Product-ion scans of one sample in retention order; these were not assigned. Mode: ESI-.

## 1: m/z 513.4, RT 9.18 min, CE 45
TALL, >25%: m/z 288.3 513.4
MEDIUM, 5-25%: m/z 118.4 170.9 221.4 245.3 261.1 295.3 295.6 356.9 379.6 458.5

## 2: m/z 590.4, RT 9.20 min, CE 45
TALL, >25%: m/z 101.1 101.2 111.2 123.7 130.5 136.6 153.6 185.2 192.7 200.9 269.4 294.3 359.8 367.1 408.5 553.7 588.4 590.4

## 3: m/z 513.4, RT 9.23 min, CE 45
TALL, >25%: m/z 288.3 513.4
MEDIUM, 5-25%: m/z 103.9 108.2 117.9 121.2 122.2 167.4 190.7 252.3 322.9 326.4 349.5 384.9 417.5

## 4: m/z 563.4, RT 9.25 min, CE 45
TALL, >25%: m/z 110.6 123.3 124.2 126.3 143.6 156.0 173.8 185.5 198.0 207.8 265.3 271.0 323.1 471.3 513.4 541.6 553.4 563.4

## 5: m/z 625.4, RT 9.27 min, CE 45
TALL, >25%: m/z 109.3 120.2 131.3 148.7 157.8 204.7 349.5 604.7

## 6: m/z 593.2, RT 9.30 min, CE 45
TALL, >25%: m/z 101.0 103.7 105.6 114.3 115.5 138.2 173.2 174.4 193.2 275.4 289.3 328.8 354.2 402.3 462.6 498.4 583.5 593.2

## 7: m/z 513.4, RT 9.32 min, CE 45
TALL, >25%: m/z 105.9 132.1 160.7 167.6 193.1 238.6 266.7 288.3 325.4 358.4 358.8 370.7 513.4

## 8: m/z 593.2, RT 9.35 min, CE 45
TALL, >25%: m/z 173.3 593.2
MEDIUM, 5-25%: m/z 105.4 123.3 126.2 140.4 145.5 186.9 188.2 219.2 249.0 326.6 364.9 382.9 392.3 393.2 462.3 480.3

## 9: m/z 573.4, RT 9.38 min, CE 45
TALL, >25%: m/z 288.3 513.4 573.4
MEDIUM, 5-25%: m/z 133.2 141.3 161.8 201.6 228.7 279.1 296.9 326.1 354.6 428.8 564.5

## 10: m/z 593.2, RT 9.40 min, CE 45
TALL, >25%: m/z 593.2
MEDIUM, 5-25%: m/z 108.6 113.5 129.5 161.8 181.8 190.8 240.8 247.0 253.1 284.8 310.0 316.5 326.1 353.2 541.7

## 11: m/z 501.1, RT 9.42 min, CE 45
TALL, >25%: m/z 501.1
MEDIUM, 5-25%: m/z 113.5 143.8 160.1 161.2 180.3 197.6 235.0 264.9 316.7 369.0 415.2 424.3 467.1

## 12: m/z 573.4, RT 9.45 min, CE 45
TALL, >25%: m/z 101.8 107.7 110.2 135.4 165.2 213.9 254.3 265.8 278.9 288.3 337.0 343.3 381.5 396.7 428.6 513.4 569.2 573.4

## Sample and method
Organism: Hevea guianensis
Instrument: Thermo LTQ XL
Study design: Latex lipidomes of six Hevea species and varieties were compared to find lipid differences that may underlie latex properties. H. brasiliensis was compared with related Hevea species, using three biological replicates per sample.
Sample: material: latex; method: negative mode, reversed phase C18; chromatography: Reversed phase; CERI L-column3 C18 Metal-Free column (100 x 2mm, 2µm)
Project: Comprehensive lipidomic analysis of six Hevea species and varieties related to latex biosynthesis
